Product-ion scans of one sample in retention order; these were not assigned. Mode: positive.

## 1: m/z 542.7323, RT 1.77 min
m/z 122.9247  73, 206.8858  100, 290.8471  23.

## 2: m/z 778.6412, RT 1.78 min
m/z 96.9709  2, 122.9246  46, 190.9127  7, 206.8859  100, 274.8734  34, 290.8472  89, 358.8366  8, 374.8098  6, 422.9995  3, 442.8005  6.

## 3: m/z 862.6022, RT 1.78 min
m/z 83.8709  3, 122.9247  34, 190.9120  6, 206.8859  77, 274.8733  28, 290.8470  100, 358.8337  7, 442.7992  8, 458.7745  4, 741.4288  4, 775.1689  5, 826.0728  4.

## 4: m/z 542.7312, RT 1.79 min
m/z 122.9247  67, 206.8858  100, 290.8475  21.

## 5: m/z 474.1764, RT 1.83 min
m/z 202.0386  8, 220.0494  5, 311.0912  39, 329.1018  100, 347.1125  34, 474.1760  3.

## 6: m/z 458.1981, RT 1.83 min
m/z 168.0632  11, 295.1140  23, 313.1243  100, 331.1350  45, 458.1968  3.

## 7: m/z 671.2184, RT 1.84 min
m/z 201.0062  2, 219.0171  3, 243.0176  3, 244.0492  41, 249.8058  2, 256.0495  6, 261.0280  65, 262.0596  14, 273.0274  7, 274.0594  12, 279.0389  29, 286.0596  7, 291.0395  19, 298.0607  3, 303.0401  3, 304.0711  17, 316.0695  4, 321.0493  65, 328.0703  6, 333.0503  15, 334.0801  4, 346.0813  8, 351.0602  21, 364.0918  3, 381.0705  45, 388.0910  22, 399.0818  36, 406.1028  9, 418.0995  5, 508.1351  36, 526.1446  100, 620.2628  2.

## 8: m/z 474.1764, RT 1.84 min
m/z 202.0387  7, 220.0495  4, 311.0910  32, 329.1018  100, 347.1126  38, 474.1768  3.

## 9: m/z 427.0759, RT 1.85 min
m/z 53.0629  2, 98.9765  3, 116.9867  2, 146.0813  3, 158.9973  6, 161.0123  3, 170.9968  12, 178.1166  3, 182.9969  5, 189.0073  10, 201.0072  9, 219.0173  14, 221.7460  3, 231.0176  4, 237.0288  6, 243.0181  16, 261.0281  100, 261.0562  5, 265.0228  15, 273.0279  8, 279.0387  61, 284.9241  3, 291.0391  25, 321.0493  35, 351.0581  5, 399.0798  6, 427.0757  18.

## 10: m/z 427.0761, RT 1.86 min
m/z 116.0633  4, 121.9072  3, 158.9967  7, 170.9966  7, 177.0061  4, 189.0077  10, 201.0069  12, 219.0177  9, 231.1696  4, 235.0119  6, 237.0288  5, 243.0177  18, 261.0282  100, 265.0236  13, 273.0294  11, 279.0392  52, 291.0392  24, 309.0501  13, 321.0491  35, 333.0484  5, 334.8419  4, 351.0591  5, 381.0707  6, 427.0765  16.

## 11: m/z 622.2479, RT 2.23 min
m/z 152.0567  100, 160.0758  24, 177.1026  23, 284.0988  9, 296.8933  6, 322.1285  17, 336.1735  10, 336.2151  13, 339.1551  38, 476.0758  6, 569.7557  6.

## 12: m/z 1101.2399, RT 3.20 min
m/z 163.0391  10, 237.0077  3, 347.0435  3, 375.0396  6, 393.0495  19, 411.0597  25, 429.0707  35, 447.0826  2, 505.0642  2, 507.0817  3, 523.0746  3, 531.0834  3, 537.0702  3, 549.0930  3, 555.0803  17, 567.1028  4, 573.0925  11, 585.1128  5, 711.1297  2, 729.1353  23, 747.1447  100.

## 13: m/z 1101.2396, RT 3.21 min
m/z 163.0390  10, 237.0074  2, 375.0403  3, 393.0484  14, 411.0594  17, 429.0701  33, 479.0864  4, 505.0616  2, 507.0817  4, 523.0760  3, 531.0815  2, 549.0898  4, 555.0811  12, 567.1018  6, 573.0912  11, 585.1122  4, 591.1006  3, 729.1320  26, 747.1439  100.

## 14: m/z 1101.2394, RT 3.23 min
m/z 163.0391  9, 237.0072  2, 347.0430  2, 375.0393  4, 393.0477  17, 411.0599  20, 429.0704  33, 479.0841  3, 505.0656  2, 507.0783  3, 523.0746  4, 531.0818  3, 549.0930  5, 555.0815  13, 567.1031  5, 573.0917  9, 585.1122  3, 729.1325  24, 747.1439  100.

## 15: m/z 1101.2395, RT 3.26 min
m/z 163.0391  10, 255.0177  3, 315.0165  3, 347.0425  3, 375.0369  3, 393.0484  16, 411.0598  22, 429.0704  35, 447.0793  2, 479.0864  3, 505.0680  2, 507.0792  4, 523.0757  2, 531.0792  2, 549.0904  5, 555.0809  13, 567.1050  4, 573.0912  11, 585.1158  2, 591.0983  3, 729.1324  25, 747.1440  100.

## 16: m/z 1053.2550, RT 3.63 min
m/z 147.0442  10, 239.0234  2, 257.0352  2, 307.0493  2, 331.0508  3, 333.0288  3, 359.0452  4, 377.0543  10, 395.0642  15, 413.0752  40, 463.0925  4, 489.0717  2, 491.0891  2, 507.0812  6, 515.0883  4, 523.0923  8, 533.0941  5, 541.1018  19, 551.1079  7, 559.1125  4, 569.1164  6, 679.1298  2, 697.1432  33, 715.1539  100.

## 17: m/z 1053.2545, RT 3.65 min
m/z 147.0440  9, 239.0221  3, 257.0323  3, 333.0270  4, 333.0638  2, 351.0390  3, 359.0439  4, 377.0529  10, 395.0651  17, 413.0753  42, 431.0865  2, 463.0909  4, 489.0723  2, 491.0872  3, 507.0809  6, 515.0845  3, 523.0941  8, 533.0942  5, 541.1010  21, 551.1082  9, 559.1124  4, 569.1171  6, 697.1434  37, 715.1540  100.

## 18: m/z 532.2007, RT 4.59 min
m/z 151.0389  35, 152.0424  17, 160.0757  73, 161.0790  46, 169.0500  6, 170.0530  3, 184.0756  11, 185.0792  9, 201.1027  3, 202.0862  10, 203.0895  9, 219.1127  100, 220.1161  83, 226.0858  4, 227.0893  5, 243.1125  11, 244.1162  9, 250.0859  2, 251.0896  3, 261.1234  6, 262.1269  5, 269.1010  2, 285.1235  3, 286.1261  7, 295.0806  3, 296.0847  5, 310.1257  3, 313.0919  3, 314.0951  4.

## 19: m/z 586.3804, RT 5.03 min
m/z 67.0551  5, 74.1056  4, 93.8715  5, 147.1179  4, 261.2229  6, 279.2317  35, 297.2427  12, 336.2296  7, 336.2678  13, 353.2679  19, 371.2784  20, 389.2895  100.

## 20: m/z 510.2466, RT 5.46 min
m/z 137.0599  5, 176.9012  4, 231.1735  5, 249.1846  11, 277.1797  98, 295.1912  15, 336.3075  8, 336.3462  10, 349.1532  6, 350.1580  10, 351.2165  100, 369.2271  49, 463.1890  5, 464.1890  67, 510.2423  12.

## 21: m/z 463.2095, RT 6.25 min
m/z 53.9171  5, 71.9714  6, 111.0449  15, 137.0596  54, 231.1750  18, 249.1850  21, 277.1797  100, 295.1924  25, 351.2169  53.

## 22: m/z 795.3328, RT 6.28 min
m/z 219.0167  2, 313.1320  2, 331.1426  64, 349.1532  100, 372.1700  6, 373.1532  77, 374.1465  3, 391.1631  66, 414.1799  5, 415.1652  11, 417.1418  14, 433.1718  19, 623.3284  4, 665.3428  9.

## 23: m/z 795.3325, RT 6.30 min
m/z 331.1433  53, 349.1528  100, 372.1685  7, 373.1534  71, 391.1643  63, 414.1783  7, 415.1652  6, 417.1428  13, 433.1737  25, 484.1543  6, 570.4069  6, 665.3447  9, 747.2671  8.

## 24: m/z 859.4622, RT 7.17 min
m/z 127.0390  7, 128.0422  2, 135.1167  2, 145.0496  10, 146.0529  3, 149.1326  3, 163.0600  20, 164.0635  6, 165.0651  4, 174.1362  2, 243.2105  7, 244.2139  8, 245.2175  2, 261.2210  19, 262.2246  25, 263.0611  6, 263.2275  8, 264.2309  2, 279.2332  2, 335.2581  9, 336.2608  10, 337.2670  5, 353.2686  12, 354.2721  19, 355.2755  10, 356.2779  7, 358.1643  9, 358.6654  10, 359.1675  2, 423.0835  3, 439.1905  86, 439.6923  100, 440.1933  41, 440.6959  6.

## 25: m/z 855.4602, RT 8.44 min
m/z 95.0860  2, 201.0076  4, 240.9684  4, 258.9796  3, 264.9701  8, 282.9792  31, 300.9900  22, 305.9967  2, 311.2570  2, 313.2741  15, 317.1775  13, 335.1895  5, 335.2578  12, 341.0227  4, 359.0321  4, 373.2032  3, 515.7695  2, 573.4846  3, 577.2356  79, 595.2460  20, 599.2192  81, 617.2292  11, 618.2643  6, 855.4600  100.

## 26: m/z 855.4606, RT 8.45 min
m/z 282.9795  25, 283.0190  9, 300.9894  26, 313.2730  16, 317.1793  8, 335.2547  12, 495.7832  9, 577.2351  78, 595.2440  21, 595.4677  8, 599.2184  79, 617.2347  9, 618.2689  8, 826.0705  7, 855.4593  100.

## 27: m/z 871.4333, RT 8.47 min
m/z 182.2051  6, 198.9687  16, 262.9317  13, 298.9516  25, 313.2729  68, 333.1509  100, 335.2574  44, 336.9677  9, 354.9785  18, 372.9875  51, 385.2018  10, 407.1869  24, 521.1224  7, 533.2542  20, 592.2676  12, 593.2789  35, 611.2177  47, 615.1934  28, 633.2023  25, 661.2308  8.

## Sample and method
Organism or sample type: Ficus mexicana
Acquired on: Orbitrap Fusion
Material: leaf
Setting: botanical garden, adult live plants
Study: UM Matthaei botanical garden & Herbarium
